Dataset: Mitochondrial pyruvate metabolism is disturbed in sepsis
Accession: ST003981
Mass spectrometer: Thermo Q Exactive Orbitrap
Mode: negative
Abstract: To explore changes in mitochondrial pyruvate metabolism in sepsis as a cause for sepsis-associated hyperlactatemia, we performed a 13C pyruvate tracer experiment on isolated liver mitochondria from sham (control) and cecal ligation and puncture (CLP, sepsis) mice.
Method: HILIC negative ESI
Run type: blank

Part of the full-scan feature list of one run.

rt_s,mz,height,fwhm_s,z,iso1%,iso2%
1137,159.103,2.5e8,7,-,-,-
1139,87.045,2.9e7,116,-,-,-
1140,159.103,2.6e8,4,-,-,-
1145,159.103,2.9e8,7,-,-,-
1145,161.046,3.7e7,17,-,-,-
1153,159.103,3.0e8,9,-,-,-
1159,159.103,2.7e8,7,-,-,-
1159,161.046,3.8e7,9,-,-,-
1164,161.046,3.4e7,5,-,-,-
1165,159.103,2.2e8,7,-,-,-
1178,161.046,3.7e7,11,-,-,-
1187,87.045,3.1e7,43,-,-,-
1187,159.103,2.8e8,6,-,-,-
1191,161.046,3.7e7,3,-,-,-
1195,161.046,3.6e7,5,-,-,-
1196,159.103,3.2e8,10,1,0,1
1196,87.045,3.3e7,8,-,-,-
1201,300.253,6.3e7,65,-,-,-
1205,159.103,3.1e8,7,-,-,-
1205,87.045,3.2e7,12,-,-,-
1212,161.046,3.3e7,17,-,-,-
1212,159.103,3.2e8,6,1,9,-
1212,142.124,3.5e7,38,-,-,-
1213,87.045,3.6e7,22,-,-,-
1217,157.087,4.8e7,11,-,-,-
1219,157.087,4.9e7,2,-,-,-
1220,159.103,3.0e8,4,-,-,-
1222,161.046,3.6e7,6,-,-,-
1224,159.103,2.4e8,6,-,-,-
1226,157.087,7.6e7,7,-,-,-
1226,161.046,3.7e7,7,-,-,-
1230,186.113,2.4e7,64,1,10,-
1230,157.087,8.8e7,5,-,-,-
1236,157.087,9.0e7,5,-,-,-
1238,161.046,3.3e7,9,-,-,-
1241,157.087,1.0e8,6,-,-,-
1242,185.028,2.4e7,36,1,9,-
1248,159.103,1.6e8,4,1,0,-
1248,157.087,1.0e8,13,-,-,-
1252,159.103,1.4e8,9,-,-,-
1256,157.087,9.8e7,3,-,-,-
1256,113.097,2.5e7,54,-,-,-
1259,159.103,9.0e7,2,-,-,-
1260,157.087,1.0e8,7,-,-,-
1267,157.087,6.6e7,6,-,-,-
1267,159.103,5.1e7,23,-,-,-
1272,161.046,3.9e7,116,-,-,-
1273,244.155,5.7e7,31,1,13,-
1283,288.181,3.0e7,128,-,-,-
1285,212.129,1.7e8,33,1,12,-
1285,184.098,4.4e7,28,1,10,-
1285,156.103,2.9e7,85,1,9,-
1302,300.253,8.5e7,60,-,-,-
1309,158.119,2.9e7,13,-,-,-
1314,158.119,3.5e7,23,1,9,-
1316,230.103,5.3e7,31,1,11,-
1326,196.061,2.5e7,15,1,11,-
1329,240.124,2.8e7,78,1,14,-
1339,127.076,4.4e7,39,1,8,-
1346,228.160,7.2e7,29,1,13,-
1347,141.092,3.4e7,50,-,-,-
1356,171.103,2.9e7,18,1,10,-
1357,214.145,8.9e7,21,-,-,-
1360,258.134,7.7e7,23,1,14,1
1360,161.046,3.5e7,7,-,-,-
1365,210.077,7.6e7,13,1,11,-
1367,128.108,3.7e7,6,-,-,-
1368,270.134,2.9e7,25,-,-,-
1369,228.123,2.9e8,16,1,13,1
1369,212.129,3.1e8,17,1,12,1
1369,73.030,2.6e7,18,1,4,-
1372,128.108,8.1e7,5,-,-,-
1373,439.280,3.3e7,14,1,25,4
1374,226.144,1.9e9,7,1,13,1
1375,128.108,1.0e8,12,1,8,-
1375,453.296,8.9e7,10,1,26,3
1376,436.218,2.5e7,24,-,-,-
1380,260.149,5.6e7,17,1,13,-
1382,353.279,4.5e7,20,-,-,-
1385,254.139,2.7e8,14,1,15,1
1390,282.134,2.5e7,13,1,15,-
1393,161.046,3.4e7,32,-,-,-
1395,211.134,5.9e7,32,1,13,-
1395,210.113,3.6e7,14,1,12,-
1395,228.160,3.3e7,36,1,15,-
1398,340.211,5.6e7,81,-,-,-
1398,244.155,2.7e7,16,1,13,-
1401,156.103,3.6e7,59,-,-,-
1402,266.175,7.8e7,24,1,16,-
1402,161.046,3.5e7,321,-,-,-
1402,215.128,3.3e7,15,1,10,-
1414,269.087,7.0e7,48,1,9,-
1414,300.180,4.5e7,26,1,17,-
1415,300.253,8.2e7,27,1,18,-
1416,240.160,4.9e7,27,1,14,-
1417,141.092,4.5e7,28,-,-,-
1425,213.113,4.8e7,11,-,-,-
1425,270.134,3.6e7,11,-,-,-
1425,284.258,1.5e8,39,1,18,1
1426,260.149,2.7e7,11,1,13,-
1427,242.139,1.1e9,4,-,-,-
1429,452.213,3.1e7,16,-,-,-
1431,170.155,1.0e8,9,1,11,-
1431,210.150,6.3e7,17,-,-,-
1431,196.134,2.9e7,15,1,11,-
1433,242.139,2.2e9,14,1,13,1
1433,485.286,1.9e8,10,1,26,4
1436,294.170,1.2e8,17,1,18,1
1438,210.150,6.7e7,5,1,13,-
1441,73.029,6.0e7,3,-,-,-
1442,240.160,4.1e7,13,1,13,-
1443,73.029,1.5e8,3,-,-,-
1445,469.291,7.6e7,9,1,23,4
1445,436.218,2.4e7,20,1,18,-
1446,73.029,2.4e8,3,-,-,-
1447,73.030,2.6e8,2,-,-,-
1448,453.296,7.4e8,12,1,26,3
1449,226.144,3.4e9,13,1,14,1
1449,73.029,3.0e8,6,1,4,-
1449,170.119,1.9e8,17,1,9,1
1452,73.030,2.4e8,6,-,-,-
1457,73.030,2.2e8,7,-,-,-
1461,258.134,6.8e7,11,1,13,-
1461,101.024,4.4e7,14,-,-,-
1462,156.103,1.5e8,5,-,-,-
1464,156.103,2.1e8,2,-,-,-
1464,511.339,3.0e7,31,-,-,-
1467,156.103,2.8e8,2,-,-,-
1470,141.092,8.3e7,3,-,-,-
1471,344.206,2.8e7,21,1,19,-
1473,141.092,1.7e8,3,-,-,-
1473,242.176,3.3e7,21,1,15,-
1474,142.124,3.1e7,10,1,8,-
1475,141.092,2.0e8,2,-,-,-
1476,141.092,2.6e8,3,-,-,-
1477,157.106,4.3e7,28,1,6,-
1477,184.134,2.4e7,12,1,10,-
1479,227.128,9.1e7,11,1,14,-
1480,142.095,3.1e7,22,1,5,-
1481,156.103,4.9e8,9,-,-,-
1481,141.092,3.5e8,9,1,0,-
1481,229.144,1.7e8,11,1,13,1
1484,298.201,1.5e8,13,1,17,1
1485,311.196,1.2e8,13,1,17,1
1486,156.103,4.6e8,12,-,-,-
1490,238.108,2.4e7,11,1,14,-
1491,143.108,4.6e7,19,-,-,-
1493,280.191,3.6e8,17,1,17,1
1493,210.150,1.0e8,18,1,13,-
1493,228.160,8.2e7,13,1,13,-
1493,399.321,6.5e7,29,1,24,3
1493,342.227,5.3e7,48,-,-,-
1497,268.154,2.9e7,22,1,15,-
1499,254.175,2.6e7,17,1,16,-
1499,256.155,1.5e8,12,1,14,1
1502,354.190,2.5e7,11,1,17,-
1503,295.201,4.1e7,15,1,17,-
1507,340.211,3.4e7,18,-,-,-
1511,312.217,1.8e8,14,1,18,1
1512,296.185,5.4e7,21,1,16,-
1515,425.337,5.0e7,16,1,26,3
1515,266.175,4.9e7,19,1,15,-
1515,87.045,4.2e7,63,-,-,-
1520,240.160,3.6e8,11,1,14,1
1520,87.045,8.0e7,5,1,5,-
1520,170.119,2.7e7,13,1,10,-
1521,525.391,3.4e7,10,1,31,5
1524,344.242,6.9e7,21,1,19,2
1524,284.222,5.3e7,18,1,17,2
1525,142.124,2.5e7,19,1,8,-
1530,212.075,3.0e7,321,-,-,-
1531,342.299,5.3e7,13,1,22,2
1532,211.134,4.1e7,15,1,13,-
1535,212.075,3.2e7,9,-,-,-
1537,328.284,3.1e7,13,1,19,-
1539,227.128,2.7e7,11,1,13,-
1540,280.191,1.1e8,23,1,18,2
1543,282.206,1.2e8,17,1,17,1
1544,242.176,8.6e7,15,1,14,2
1547,310.201,5.3e7,13,1,18,-
1548,170.119,2.7e7,15,1,10,-
1549,228.160,2.4e7,18,-,-,-
1558,354.227,5.7e7,14,1,21,-
1564,385.269,1.5e8,10,1,21,2
1564,284.222,3.1e7,23,-,-,-
1568,340.211,3.7e7,47,-,-,-
1572,198.186,1.9e8,10,1,13,1
1572,293.175,8.7e7,10,1,18,-
1572,142.124,2.7e7,11,1,9,-
1572,383.253,2.6e7,18,1,23,-
1572,242.176,3.8e7,12,1,14,-
1574,326.232,3.8e7,15,1,18,-
1574,343.258,2.8e7,31,-,-,-
1577,115.921,3.2e7,39,-,-,-
1578,312.289,4.1e7,14,1,19,-
1582,239.128,2.5e7,11,1,16,-
1582,87.045,2.4e7,11,-,-,-
1585,115.921,3.5e7,93,-,-,-
1589,371.253,2.6e7,22,1,21,-
1589,269.186,2.8e7,13,1,15,-
1590,342.227,2.3e8,18,1,20,-
1590,280.191,2.1e8,9,1,18,1
1590,282.206,1.1e8,22,-,-,-
1590,199.145,3.3e7,14,1,11,-
1591,210.150,1.1e8,7,1,13,1
1594,353.242,9.9e7,13,1,22,2
1594,276.159,4.8e7,13,1,19,-
1599,348.264,1.7e8,14,1,23,-
1599,306.206,3.6e7,11,1,19,-
1602,341.243,1.0e8,15,1,19,2
1602,212.165,7.3e7,14,1,13,-
1602,266.212,2.9e7,14,1,17,-
1603,281.222,5.4e7,18,1,17,-
1603,87.045,2.4e7,18,-,-,-
1604,312.289,8.2e7,15,1,19,2
1604,141.017,4.9e7,28,1,5,-
1604,298.201,3.4e7,36,-,-,-
1605,326.232,4.7e7,17,1,20,-
1606,342.299,3.8e7,11,1,21,-
1608,157.123,4.7e7,13,1,9,-
1608,224.165,3.9e7,14,1,15,-
1611,268.191,7.5e7,11,1,17,1
1617,87.045,3.7e7,11,-,-,-
1617,87.044,3.0e7,10,-,-,-
1618,735.527,3.3e7,9,1,43,11
1619,367.259,8.6e8,13,1,22,2
1619,87.045,3.8e7,35,-,-,-
1622,339.300,2.5e7,42,1,20,-
1623,399.321,6.3e7,42,-,-,-
1627,327.308,7.9e7,3,-,-,-
1628,349.248,2.7e7,19,1,21,-
1629,326.305,4.3e8,13,1,21,2
1629,354.227,6.9e7,14,1,22,2
1633,334.237,2.8e7,13,1,22,-
1635,230.176,1.5e8,12,1,13,1
1638,270.207,2.6e7,28,1,16,-
1648,393.347,2.5e7,48,1,27,-
1650,280.191,1.1e8,15,1,17,-
1651,453.369,2.9e7,23,-,-,-
1653,212.075,4.0e7,113,-,-,-
1654,369.274,1.2e8,13,1,21,-
1656,381.274,4.3e7,11,-,-,-
1659,87.045,3.4e7,37,-,-,-
1661,327.308,4.8e7,15,1,10,-
1663,282.206,2.8e8,14,1,17,1
1663,326.305,2.3e8,15,-,-,-
1663,312.217,4.2e7,18,-,-,-
1668,212.075,4.1e7,15,-,-,-
1672,409.342,4.4e7,13,1,26,3
1674,399.321,1.4e8,25,1,23,-
1675,103.040,2.6e7,8,1,4,-
1688,341.243,2.9e7,13,-,-,-
1690,212.075,4.4e7,26,-,-,-
1690,281.222,3.3e7,13,1,17,-
1692,282.206,2.3e8,15,1,17,1
1692,342.227,8.1e7,15,-,-,-
1692,142.124,7.1e7,7,1,10,-
1692,141.092,4.6e7,30,-,-,-
1692,299.233,3.0e7,14,-,-,-
1693,284.222,1.8e8,19,1,17,1
1693,344.242,1.3e8,22,1,20,2
1693,248.165,5.5e7,13,-,-,-
1698,212.075,4.6e7,16,-,-,-
1699,409.306,6.2e7,13,1,24,3
1700,87.045,2.4e7,390,-,-,-
1708,371.326,4.4e7,14,1,22,3
1711,351.263,6.0e7,13,1,21,3
1714,212.075,4.6e7,3,-,-,-
1716,212.075,5.5e7,24,-,-,-
1717,326.232,3.5e8,15,1,20,2
1717,266.212,2.9e7,14,1,17,-
1723,161.046,3.2e7,103,-,-,-
1723,115.921,2.6e7,89,-,-,-
1724,266.150,1.3e8,6,-,-,-
1728,265.147,1.1e9,11,1,13,5
1731,393.347,2.9e7,18,1,27,-
1732,453.369,5.3e7,17,1,29,4
1736,297.152,6.5e7,14,1,17,4
1748,212.075,4.9e7,10,-,-,-
1752,425.301,5.6e7,13,1,23,-
1752,210.150,2.7e7,17,-,-,-
1754,309.173,5.8e8,11,1,15,1
1756,328.248,2.4e7,14,-,-,-
1758,284.222,2.6e7,14,-,-,-
1761,212.075,5.4e7,13,-,-,-
1761,371.290,6.1e7,11,1,22,2
1761,115.921,2.9e7,2,-,-,-
1765,311.167,1.7e8,14,1,18,4
1766,353.198,4.7e8,11,1,18,4
1772,115.921,2.8e7,14,-,-,-
1772,250.144,3.1e7,13,1,15,-
1773,397.225,2.5e8,11,1,20,4
1776,212.075,5.4e7,14,-,-,-
1778,441.252,1.3e8,11,1,21,4
1781,485.278,6.7e7,11,1,24,4
1782,212.075,5.5e7,6,-,-,-
1784,529.305,3.2e7,11,1,25,4
1786,293.178,2.4e8,13,1,15,4
1790,325.183,1.6e8,11,1,19,4
1790,115.921,3.5e7,16,-,-,-
1793,115.921,3.1e7,27,-,-,-
1794,413.301,6.8e7,12,1,24,3
1795,344.242,1.6e8,14,1,20,-
1795,212.075,5.8e7,9,-,-,-
1797,461.151,3.8e7,65,-,-,-
1805,212.075,6.1e7,22,-,-,-
1806,337.204,7.8e7,13,1,17,1
1810,380.279,3.0e7,12,1,22,3
1811,284.222,6.0e7,13,-,-,-
1812,339.198,5.4e7,13,1,20,4
1815,381.230,5.6e7,11,1,20,-
1818,400.306,1.4e8,13,1,23,-
1819,354.263,1.1e8,13,-,-,-
1819,425.256,3.0e7,11,1,20,5
1830,415.316,8.0e7,25,1,23,4
1830,427.317,3.6e7,14,1,24,3
1831,227.212,2.5e7,14,1,14,-
1832,158.119,2.6e7,22,-,-,-
1834,161.046,3.0e7,28,-,-,-
1834,283.238,2.7e7,14,-,-,-
1835,212.075,6.7e7,18,-,-,-
1836,413.373,3.8e7,13,1,24,3
1836,253.364,3.5e7,13,-,-,-
1837,254.370,1.6e8,13,1,15,1
1841,212.075,6.8e7,10,-,-,-
1846,227.201,4.9e7,13,1,15,-
1847,355.295,3.8e7,27,1,21,-
1850,427.390,1.0e8,14,1,27,3
1852,161.046,2.9e7,50,-,-,-
1854,473.282,3.1e7,11,1,30,5
1855,318.242,2.7e7,13,1,22,-
1866,212.075,6.9e7,22,-,-,-
1866,253.217,5.3e7,12,1,17,1
1867,383.173,2.9e7,82,1,10,10
1877,427.390,1.5e8,13,1,27,4
1878,254.248,3.1e7,13,1,18,-
1878,241.217,2.6e7,15,1,17,-
1884,387.321,2.5e7,18,1,22,3
1886,425.337,2.4e7,13,1,25,4
1890,279.232,8.3e7,13,-,-,-
1894,115.921,5.3e7,52,-,-,-
1896,212.075,7.5e7,56,-,-,-
1899,438.358,2.1e8,14,1,28,4
1900,130.944,3.3e7,30,-,-,-
1900,161.046,2.7e7,3,-,-,-
1903,161.045,3.0e7,24,-,-,-
1907,455.384,4.2e7,12,1,29,-
1910,115.921,5.2e7,3,-,-,-
1911,255.232,9.9e8,3,-,-,-
1914,255.232,1.6e9,13,1,18,1
1916,115.921,5.9e7,13,-,-,-
1916,511.473,5.8e7,13,1,35,7
1916,130.944,3.5e7,20,-,-,-
1919,355.294,2.6e7,14,1,21,3
1920,587.508,5.3e7,17,-,-,-
1927,161.046,2.7e7,10,-,-,-
1928,391.287,9.1e7,233,1,20,2
1931,212.075,7.8e7,14,-,-,-
1932,281.247,6.1e7,14,1,19,2
1932,130.944,3.3e7,9,-,-,-
1935,337.321,2.7e7,13,1,23,-
1935,130.944,3.1e7,2,-,-,-
1940,130.944,2.9e7,9,-,-,-
1955,457.400,5.9e7,18,1,28,4
1955,130.944,2.6e7,3,-,-,-
1957,130.944,2.8e7,5,-,-,-
1963,353.315,2.6e7,15,1,25,3
1968,130.944,2.6e7,11,-,-,-
1968,161.046,2.6e7,6,-,-,-
1973,537.391,2.5e7,23,1,31,5
1976,455.384,5.1e7,19,-,-,-
1977,395.363,3.7e7,14,1,25,-
1977,161.046,2.9e7,11,-,-,-
1978,130.944,3.3e7,15,-,-,-
1984,405.303,3.3e7,203,1,21,2
1989,161.046,2.6e7,5,-,-,-
2001,115.921,4.7e7,5,-,-,-
2001,161.045,2.4e7,3,-,-,-
2001,283.263,5.2e8,6,1,19,2
2003,130.944,3.3e7,28,1,1,-
2011,161.045,2.7e7,3,-,-,-
2015,115.921,3.8e7,6,-,-,-
2015,161.046,2.5e7,7,-,-,-
2019,212.075,8.7e7,91,-,-,-
2022,115.921,4.0e7,6,-,-,-
2022,161.046,2.6e7,11,-,-,-
2022,130.944,2.4e7,13,-,-,-
2032,161.046,2.8e7,7,-,-,-
2034,212.075,8.3e7,15,-,-,-
2042,161.046,2.6e7,5,-,-,-
2045,161.046,2.4e7,2,-,-,-
2048,212.075,7.8e7,7,-,-,-
2056,161.046,2.6e7,3,-,-,-
2059,141.017,3.1e7,6,-,-,-
2060,212.075,7.3e7,5,-,-,-
2060,115.921,2.4e7,4,-,-,-
2062,161.046,2.7e7,6,-,-,-
2063,141.017,3.3e7,3,-,-,-
2066,212.075,6.9e7,21,-,-,-
2066,161.046,2.7e7,6,-,-,-
